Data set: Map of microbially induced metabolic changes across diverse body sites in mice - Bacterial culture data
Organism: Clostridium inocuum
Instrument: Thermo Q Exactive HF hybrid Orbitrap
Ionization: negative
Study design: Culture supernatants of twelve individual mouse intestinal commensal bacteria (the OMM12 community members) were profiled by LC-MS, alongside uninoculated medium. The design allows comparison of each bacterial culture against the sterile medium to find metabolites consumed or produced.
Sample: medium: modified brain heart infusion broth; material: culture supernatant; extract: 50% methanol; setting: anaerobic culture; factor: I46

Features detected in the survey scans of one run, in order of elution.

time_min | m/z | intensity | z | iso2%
6.26 | 243.061 | 1.8e4 | - | -
6.26 | 361.136 | 1.5e4 | - | -
6.26 | 194.891 | 1.2e4 | - | -
6.27 | 84.990 | 9.5e4 | - | -
6.27 | 453.197 | 5.3e4 | - | -
6.27 | 123.911 | 3.9e4 | - | -
6.27 | 475.179 | 1.9e4 | - | -
6.27 | 112.975 | 1.6e4 | - | -
6.27 | 295.053 | 1.1e4 | - | -
6.28 | 263.139 | 6.2e4 | 1 | -
6.28 | 331.126 | 2.2e4 | - | -
6.28 | 165.902 | 1.1e4 | - | -
6.29 | 220.964 | 1.1e4 | - | -
6.29 | 234.831 | 1.1e4 | - | -
6.30 | 121.913 | 1.0e5 | - | -
6.30 | 112.975 | 2.4e4 | - | -
6.30 | 179.883 | 1.7e4 | - | -
6.30 | 190.842 | 1.1e4 | - | -
6.31 | 328.902 | 2.9e4 | - | -
6.31 | 112.975 | 2.5e4 | - | -
6.31 | 423.944 | 1.4e4 | - | -
6.31 | 550.039 | 1.3e4 | - | -
6.31 | 219.983 | 1.2e4 | - | -
6.31 | 398.885 | 1.2e4 | - | -
6.32 | 180.875 | 7.7e4 | 1 | -
6.32 | 598.850 | 5.0e4 | - | -
6.32 | 316.165 | 2.2e4 | - | -
6.32 | 290.970 | 1.9e4 | - | -
6.33 | 292.985 | 6.2e4 | - | -
6.33 | 356.006 | 5.6e4 | - | -
6.33 | 224.998 | 4.3e4 | - | -
6.33 | 355.957 | 2.7e4 | - | -
6.33 | 112.977 | 2.3e4 | - | -
6.33 | 179.879 | 1.5e4 | - | -
6.33 | 344.217 | 1.2e4 | - | -
6.34 | 112.975 | 2.5e4 | - | -
6.36 | 84.990 | 8.6e4 | - | -
6.36 | 235.119 | 2.7e4 | - | -
6.36 | 657.885 | 2.4e4 | - | -
6.36 | 146.908 | 1.9e4 | - | -
6.36 | 181.018 | 1.4e4 | - | -
6.37 | 530.863 | 8.8e4 | - | -
6.37 | 598.850 | 6.4e4 | - | -
6.37 | 234.100 | 1.7e4 | - | -
6.37 | 130.963 | 1.1e4 | - | -
6.38 | 279.108 | 9.0e4 | 1 | -
6.38 | 688.830 | 7.8e4 | 1 | -
6.38 | 470.892 | 5.7e4 | - | -
6.38 | 557.257 | 4.0e4 | - | -
6.38 | 392.894 | 3.6e4 | - | -
6.38 | 496.947 | 3.3e4 | - | -
6.38 | 510.879 | 2.8e4 | - | -
6.38 | 698.863 | 2.8e4 | - | -
6.38 | 394.194 | 2.2e4 | - | -
6.38 | 423.944 | 1.8e4 | - | -
6.38 | 424.935 | 1.6e4 | - | -
6.38 | 358.957 | 1.5e4 | - | -
6.38 | 462.181 | 1.5e4 | - | -
6.38 | 158.014 | 1.5e4 | - | -
6.38 | 690.876 | 1.4e4 | - | -
6.38 | 559.918 | 1.3e4 | - | -
6.38 | 426.166 | 1.3e4 | - | -
6.38 | 409.309 | 1.2e4 | - | -
6.38 | 426.944 | 1.1e4 | - | -
6.38 | 693.231 | 1.1e4 | - | -
6.39 | 489.270 | 1.0e5 | 1 | -
6.39 | 666.838 | 3.9e4 | - | -
6.39 | 428.959 | 3.4e4 | - | -
6.39 | 488.059 | 3.2e4 | - | -
6.39 | 422.936 | 3.1e4 | - | -
6.39 | 287.970 | 2.8e4 | - | -
6.39 | 706.850 | 2.3e4 | - | -
6.39 | 331.001 | 2.0e4 | - | -
6.39 | 625.244 | 2.0e4 | 1 | -
6.39 | 734.825 | 1.6e4 | - | -
6.39 | 444.889 | 1.4e4 | - | -
6.39 | 460.881 | 1.1e4 | - | -
6.39 | 596.882 | 1.1e4 | - | -
6.39 | 632.921 | 1.1e4 | - | -
6.40 | 360.972 | 5.4e4 | - | -
6.40 | 554.853 | 2.9e4 | - | -
6.40 | 564.934 | 1.7e4 | - | -
6.40 | 594.840 | 1.5e4 | - | -
6.40 | 748.830 | 1.5e4 | - | -
6.40 | 624.034 | 1.1e4 | - | -
6.40 | 648.895 | 1.1e4 | - | -
6.41 | 334.924 | 2.8e4 | - | -
6.41 | 664.869 | 2.4e4 | - | -
6.41 | 324.906 | 2.3e4 | - | -
6.41 | 622.841 | 2.2e4 | - | -
6.41 | 732.856 | 2.2e4 | - | -
6.41 | 367.905 | 2.1e4 | - | -
6.41 | 630.875 | 1.5e4 | - | -
6.41 | 435.892 | 1.2e4 | - | -
6.42 | 318.950 | 9.7e4 | - | -
6.42 | 84.990 | 8.7e4 | - | -
6.42 | 334.918 | 7.8e4 | - | -
6.42 | 469.898 | 6.1e4 | 1 | 13
6.42 | 538.880 | 4.0e4 | - | -
6.42 | 538.886 | 1.9e4 | - | -
6.42 | 491.931 | 1.3e4 | - | -
6.42 | 330.898 | 1.3e4 | - | -
6.42 | 532.863 | 1.2e4 | - | -
6.42 | 690.828 | 1.0e4 | - | -
6.43 | 682.811 | 2.2e4 | - | -
6.43 | 229.118 | 1.5e4 | - | -
6.43 | 317.051 | 1.5e4 | - | -
6.43 | 266.937 | 1.4e4 | - | -
6.43 | 638.862 | 1.2e4 | - | -
6.43 | 542.244 | 1.1e4 | - | -
6.44 | 614.824 | 3.3e4 | - | -
6.44 | 249.032 | 2.3e4 | - | -
6.44 | 578.866 | 1.6e4 | - | -
6.44 | 100.933 | 1.3e4 | - | -
6.44 | 333.936 | 1.0e4 | - | -
6.45 | 112.975 | 3.8e4 | - | -
6.45 | 112.977 | 3.3e4 | - | -
6.45 | 181.017 | 1.7e4 | - | -
6.46 | 112.995 | 2.8e4 | - | -
6.46 | 350.892 | 2.8e4 | - | -
6.46 | 704.804 | 2.7e4 | - | -
6.46 | 112.665 | 1.6e4 | - | -
6.46 | 396.893 | 1.4e4 | - | -
6.47 | 104.953 | 6.9e4 | - | -
6.47 | 266.931 | 6.8e4 | - | -
6.47 | 478.850 | 5.7e4 | - | -
6.47 | 402.911 | 1.9e4 | - | -
6.47 | 512.920 | 1.6e4 | - | -
6.48 | 306.156 | 3.1e4 | - | -
6.48 | 418.879 | 2.8e4 | - | -
6.48 | 432.855 | 2.2e4 | - | -
6.48 | 113.990 | 1.8e4 | - | -
6.48 | 550.038 | 1.3e4 | - | -
6.48 | 316.842 | 1.2e4 | - | -
6.48 | 144.077 | 1.1e4 | - | -
6.48 | 467.081 | 1.1e4 | - | -
6.49 | 112.977 | 3.1e4 | - | -
6.49 | 534.064 | 2.6e4 | - | -
6.49 | 376.946 | 1.8e4 | - | -
6.49 | 352.161 | 1.7e4 | - | -
6.49 | 602.052 | 1.6e4 | - | -
6.49 | 621.846 | 1.5e4 | - | -
6.49 | 113.307 | 1.4e4 | - | -
6.49 | 714.836 | 1.3e4 | - | -
6.49 | 349.897 | 1.2e4 | - | -
6.50 | 130.957 | 9.4e4 | - | -
6.50 | 94.980 | 5.6e4 | - | -
6.50 | 112.993 | 3.2e4 | - | -
6.50 | 486.866 | 2.9e4 | - | -
6.50 | 112.975 | 2.8e4 | - | -
6.50 | 444.933 | 1.3e4 | - | -
6.51 | 84.990 | 8.9e4 | - | -
6.51 | 87.008 | 7.2e4 | - | -
6.51 | 636.816 | 3.1e4 | - | -
6.51 | 198.944 | 1.8e4 | - | -
6.51 | 162.967 | 1.2e4 | - | -
6.52 | 300.191 | 4.2e4 | 1 | -
6.52 | 546.837 | 3.7e4 | 1 | -
6.52 | 152.977 | 1.4e4 | - | -
6.52 | 371.931 | 1.2e4 | - | -
6.52 | 630.798 | 1.2e4 | - | -
6.53 | 280.907 | 9.3e4 | - | -
6.53 | 466.077 | 6.2e4 | 1 | -
6.53 | 265.936 | 3.8e4 | - | -
6.53 | 123.911 | 3.4e4 | - | -
6.53 | 500.842 | 3.1e4 | - | -
6.53 | 112.977 | 2.3e4 | - | -
6.53 | 368.178 | 2.1e4 | - | -
6.53 | 352.085 | 2.0e4 | - | -
6.53 | 347.121 | 1.5e4 | - | -
6.53 | 625.333 | 1.4e4 | 1 | -
6.53 | 180.928 | 1.4e4 | - | -
6.53 | 437.275 | 1.1e4 | - | -
6.53 | 610.814 | 1.0e4 | - | -
6.54 | 410.863 | 1.1e5 | - | -
6.54 | 279.134 | 4.2e4 | 1 | -
6.54 | 568.829 | 3.8e4 | - | -
6.54 | 112.995 | 3.2e4 | - | -
6.54 | 129.962 | 2.5e4 | - | -
6.54 | 327.133 | 1.9e4 | - | -
6.54 | 249.033 | 1.8e4 | - | -
6.54 | 494.824 | 1.4e4 | - | -
6.54 | 248.887 | 1.4e4 | - | -
6.55 | 112.963 | 1.0e5 | - | -
6.55 | 98.906 | 1.2e4 | - | -
6.55 | 165.902 | 1.2e4 | - | -
6.56 | 562.811 | 1.1e4 | - | -
6.56 | 212.920 | 1.1e4 | - | -
6.57 | 192.928 | 4.0e4 | - | -
6.57 | 112.977 | 2.5e4 | - | -
6.57 | 195.113 | 1.1e4 | - | -
6.58 | 268.176 | 2.9e4 | - | -
6.58 | 482.051 | 2.2e4 | - | -
6.58 | 556.046 | 1.6e4 | - | -
6.58 | 364.868 | 1.6e4 | - | -
6.60 | 102.948 | 1.1e5 | - | -
6.60 | 179.055 | 4.1e4 | - | -
6.60 | 349.098 | 3.4e4 | - | -
6.60 | 166.053 | 3.1e4 | - | -
6.60 | 417.085 | 1.8e4 | - | -
